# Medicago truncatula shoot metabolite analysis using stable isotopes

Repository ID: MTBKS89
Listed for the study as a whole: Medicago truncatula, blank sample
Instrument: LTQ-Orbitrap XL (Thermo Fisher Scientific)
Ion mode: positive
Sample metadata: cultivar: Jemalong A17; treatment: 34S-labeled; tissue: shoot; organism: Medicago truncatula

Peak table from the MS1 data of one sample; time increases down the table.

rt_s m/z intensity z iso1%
1186 471.154 1.2e5 - -
1188 476.177 2.8e5 1 19
1188 331.150 2.3e5 - -
1188 481.132 2.0e5 - -
1188 417.176 1.9e5 - -
1188 351.155 1.3e5 - -
1188 538.286 1.2e5 - -
1188 417.118 1.2e5 - -
1188 193.086 1.1e5 - -
1190 329.075 4.6e5 - -
1190 224.092 3.5e5 - -
1190 415.148 1.8e5 1 22
1192 379.160 4.8e5 1 18
1192 361.140 4.4e5 1 18
1192 438.224 3.5e5 1 25
1192 414.197 2.4e5 1 18
1192 419.153 1.8e5 - -
1192 439.218 1.8e5 1 21
1192 455.249 1.6e5 - -
1192 653.282 1.3e5 - -
1192 323.097 1.0e5 - -
1194 379.100 4.9e5 1 17
1194 195.065 4.4e5 1 12
1194 357.118 3.0e5 1 16
1194 348.148 1.1e5 - -
1194 322.176 1.0e5 - -
1194 218.549 1.0e5 - -
1194 177.055 1.0e5 - -
1195 325.186 2.6e5 - -
1195 432.281 2.2e5 1 21
1195 269.123 2.1e5 - -
1195 227.128 1.1e5 - -
1197 289.071 3.5e5 1 19
1197 163.133 3.0e5 1 8
1197 369.191 2.3e5 1 18
1197 451.124 2.2e5 1 25
1197 510.255 1.9e5 - -
1197 107.070 1.8e5 - -
1197 182.070 1.1e5 - -
1197 473.106 1.0e5 - -
1200 365.135 1.6e5 1 19
1202 209.154 3.3e5 1 13
1202 697.272 2.2e5 1 34
1202 654.361 1.0e5 - -
1204 374.145 3.0e5 - -
1204 551.187 2.5e5 1 24
1204 227.164 2.2e5 - -
1204 234.599 2.1e5 - -
1204 371.207 1.7e5 - -
1204 214.086 1.3e5 - -
1204 713.303 1.3e5 1 37
1204 560.224 1.1e5 1 29
1204 409.161 1.1e5 - -
1204 389.217 1.0e5 - -
1206 489.197 4.0e5 1 23
1206 565.155 1.9e5 1 27
1208 513.194 5.0e5 1 24
1208 369.152 1.6e5 - -
1208 191.143 1.5e5 - -
1208 392.228 1.4e5 - -
1208 437.181 1.2e5 - -
1208 364.197 1.1e5 - -
1210 406.207 4.0e5 1 18
1210 209.117 3.1e5 - -
1210 265.083 3.0e5 2 29
1210 455.191 3.0e5 1 21
1210 353.144 2.8e5 - -
1210 411.163 2.6e5 1 18
1210 177.112 2.6e5 - -
1210 434.166 2.0e5 - -
1210 473.202 1.5e5 1 22
1210 490.156 1.1e5 - -
1212 375.126 5.8e5 1 14
1212 491.178 3.0e5 1 24
1212 216.563 2.4e5 - -
1212 381.176 1.3e5 - -
1214 456.213 6.2e5 1 28
1214 348.148 3.1e5 - -
1214 593.150 2.6e5 1 34
1214 361.140 1.1e5 - -
1214 464.213 1.1e5 - -
1216 827.346 2.2e5 1 44
1216 574.203 1.6e5 - -
1219 395.191 5.2e5 1 19
1219 387.201 4.0e5 1 21
1219 409.183 1.7e5 - -
1219 417.174 1.7e5 - -
1219 225.149 1.6e5 - -
1219 414.177 1.3e5 2 42
1219 302.207 1.1e5 - -
1219 377.181 1.1e5 - -
1219 217.073 1.0e5 - -
1221 326.181 1.9e5 - -
1221 331.136 1.4e5 - -
1221 249.060 1.1e5 - -
1221 332.872 1.0e5 3 51
1223 390.140 5.5e5 1 18
1223 452.213 4.8e5 1 23
1223 457.168 3.1e5 - -
1223 151.112 3.1e5 - -
